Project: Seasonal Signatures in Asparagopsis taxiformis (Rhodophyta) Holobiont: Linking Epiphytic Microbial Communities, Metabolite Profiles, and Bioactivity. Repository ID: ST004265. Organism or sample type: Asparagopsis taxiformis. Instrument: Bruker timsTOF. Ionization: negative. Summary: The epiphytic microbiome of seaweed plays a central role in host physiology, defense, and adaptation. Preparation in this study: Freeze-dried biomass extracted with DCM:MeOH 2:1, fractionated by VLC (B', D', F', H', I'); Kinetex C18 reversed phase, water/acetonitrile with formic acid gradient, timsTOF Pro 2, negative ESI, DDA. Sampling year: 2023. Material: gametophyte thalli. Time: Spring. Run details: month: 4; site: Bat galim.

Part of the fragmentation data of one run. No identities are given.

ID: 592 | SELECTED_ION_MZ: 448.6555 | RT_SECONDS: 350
126.9051:100 158.8452:16 160.8432:12 372.6695:4
//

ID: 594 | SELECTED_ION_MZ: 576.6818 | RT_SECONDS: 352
314.8150:100 114.9844:83 126.9051:76 262.9027:30
487.2222:19 395.7406:18 268.8294:17 316.8162:16
312.8175:16 246.9251:16
//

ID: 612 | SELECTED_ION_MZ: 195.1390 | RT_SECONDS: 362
152.3051:100
//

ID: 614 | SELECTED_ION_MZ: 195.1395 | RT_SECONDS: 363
195.1402:100 167.1420:84
//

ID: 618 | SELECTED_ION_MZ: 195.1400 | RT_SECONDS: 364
195.1389:100
//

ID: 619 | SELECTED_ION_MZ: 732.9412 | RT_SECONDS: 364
126.9056:100
//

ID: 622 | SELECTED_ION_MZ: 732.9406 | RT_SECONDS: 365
126.9049:100
//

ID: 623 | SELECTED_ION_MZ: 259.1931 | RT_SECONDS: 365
259.1915:100 213.1898:82 195.1705:28 155.1458:25
//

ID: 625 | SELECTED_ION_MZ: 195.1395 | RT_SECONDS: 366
162.0524:100
//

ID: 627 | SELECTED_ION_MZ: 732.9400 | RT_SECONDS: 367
126.9053:100
//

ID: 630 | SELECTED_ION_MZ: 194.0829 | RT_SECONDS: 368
194.0822:100 122.0509:13
//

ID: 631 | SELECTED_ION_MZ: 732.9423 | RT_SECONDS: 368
126.9050:100
//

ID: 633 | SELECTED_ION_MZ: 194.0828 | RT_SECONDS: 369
135.0704:100 194.0839:98 151.0637:38 136.0645:35
166.0886:24 119.0368:23
//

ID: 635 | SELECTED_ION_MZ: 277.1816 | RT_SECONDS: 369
277.1839:100 126.9028:31
//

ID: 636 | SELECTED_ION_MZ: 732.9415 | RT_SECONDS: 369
126.9053:100
//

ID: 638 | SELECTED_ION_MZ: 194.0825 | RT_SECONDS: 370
194.0843:100 121.0520:28 179.0572:24
//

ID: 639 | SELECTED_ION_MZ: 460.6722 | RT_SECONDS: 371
126.9059:100
//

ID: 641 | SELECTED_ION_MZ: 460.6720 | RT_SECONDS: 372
126.9057:100 250.7551:61
//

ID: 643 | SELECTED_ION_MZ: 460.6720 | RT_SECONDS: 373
126.9056:100
//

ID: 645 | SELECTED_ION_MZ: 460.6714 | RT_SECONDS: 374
126.9050:100 315.0977:34 334.8943:34
//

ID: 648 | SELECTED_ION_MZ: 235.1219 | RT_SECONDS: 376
177.0929:100 235.1180:31 235.1217:30
//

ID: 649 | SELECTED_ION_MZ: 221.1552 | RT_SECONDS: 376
221.1550:100
//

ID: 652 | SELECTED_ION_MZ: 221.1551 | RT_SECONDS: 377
199.7947:100 194.0844:92 221.1514:84
//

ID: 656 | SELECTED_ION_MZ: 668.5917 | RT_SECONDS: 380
126.9057:100 159.8332:43 161.8352:24
//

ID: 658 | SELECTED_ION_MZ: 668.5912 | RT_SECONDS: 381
126.9062:100 286.9023:27 159.8359:20
//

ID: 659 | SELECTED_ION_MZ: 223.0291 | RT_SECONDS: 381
222.1608:100
//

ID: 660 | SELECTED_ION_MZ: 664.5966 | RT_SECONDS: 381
126.9051:100 230.8088:59 159.8343:57 476.8857:44
//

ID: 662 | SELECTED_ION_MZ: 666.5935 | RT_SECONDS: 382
126.9050:100 159.8364:51
//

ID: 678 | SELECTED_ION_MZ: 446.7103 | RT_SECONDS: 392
258.9154:100 126.9061:88
//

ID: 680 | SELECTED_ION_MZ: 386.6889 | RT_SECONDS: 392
126.9053:100
//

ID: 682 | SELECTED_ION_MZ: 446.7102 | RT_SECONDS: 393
126.9049:100 138.9405:71 140.9357:42 156.8744:41
//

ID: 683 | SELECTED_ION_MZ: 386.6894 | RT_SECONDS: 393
126.9063:100
//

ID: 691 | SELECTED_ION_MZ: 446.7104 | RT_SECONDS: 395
140.9375:100 138.9405:65 126.9052:52
//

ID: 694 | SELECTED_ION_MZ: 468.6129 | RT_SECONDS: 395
126.9045:100 107.7156:19 407.2680:18
//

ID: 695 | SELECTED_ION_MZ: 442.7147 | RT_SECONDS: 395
140.9390:100 126.9046:97 138.9415:94 331.1927:62
336.8992:46
//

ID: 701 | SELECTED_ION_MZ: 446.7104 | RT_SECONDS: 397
140.9355:100 126.9046:91 138.9380:52
//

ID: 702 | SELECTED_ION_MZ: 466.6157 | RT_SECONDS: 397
126.9050:100 123.2666:11
//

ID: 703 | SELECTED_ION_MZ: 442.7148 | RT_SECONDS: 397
126.9064:100
//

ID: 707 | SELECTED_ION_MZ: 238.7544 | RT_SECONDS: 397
238.7544:100 223.0293:68
//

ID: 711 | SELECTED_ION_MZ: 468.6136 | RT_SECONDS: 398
126.9055:100 107.0120:12 119.0508:11 223.0042:11
//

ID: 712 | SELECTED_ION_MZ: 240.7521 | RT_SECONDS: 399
240.7535:100
//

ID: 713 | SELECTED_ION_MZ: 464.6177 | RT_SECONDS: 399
126.9051:100 180.8280:16 297.1537:14
//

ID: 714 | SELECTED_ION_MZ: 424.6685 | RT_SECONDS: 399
126.9052:100
//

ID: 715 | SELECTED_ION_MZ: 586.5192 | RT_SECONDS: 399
126.9057:100 276.7935:16 246.9360:9
//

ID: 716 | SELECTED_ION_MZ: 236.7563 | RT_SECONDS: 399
236.7585:100 130.0974:95
//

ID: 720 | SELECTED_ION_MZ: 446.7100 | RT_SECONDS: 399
126.9060:100 140.9369:75 138.9388:67
//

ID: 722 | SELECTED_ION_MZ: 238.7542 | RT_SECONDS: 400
238.7548:100
//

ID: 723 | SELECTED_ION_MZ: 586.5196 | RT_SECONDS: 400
126.9053:100
//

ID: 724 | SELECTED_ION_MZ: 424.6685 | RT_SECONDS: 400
126.9053:100
//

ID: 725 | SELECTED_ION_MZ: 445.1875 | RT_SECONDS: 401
126.9056:100 138.9422:58 282.8299:42 140.9393:34
//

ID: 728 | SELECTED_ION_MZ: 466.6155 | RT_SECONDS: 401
126.9058:100
//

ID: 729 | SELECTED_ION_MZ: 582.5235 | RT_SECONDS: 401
126.9046:100
//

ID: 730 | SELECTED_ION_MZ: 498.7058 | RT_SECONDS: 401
126.9055:100 282.9046:14
//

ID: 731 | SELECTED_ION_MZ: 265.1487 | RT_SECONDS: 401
265.1486:100 126.9044:72
//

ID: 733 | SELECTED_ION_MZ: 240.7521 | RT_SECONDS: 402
240.7533:100
//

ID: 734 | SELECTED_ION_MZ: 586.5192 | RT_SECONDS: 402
126.9056:100
//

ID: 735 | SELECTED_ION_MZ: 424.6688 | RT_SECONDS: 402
126.9048:100 216.8923:29
//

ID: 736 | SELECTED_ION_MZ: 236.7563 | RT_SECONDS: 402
236.7452:100
//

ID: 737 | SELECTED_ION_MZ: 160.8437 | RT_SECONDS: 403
160.8414:100
//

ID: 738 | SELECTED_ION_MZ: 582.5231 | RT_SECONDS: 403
126.9057:100 248.8232:14
//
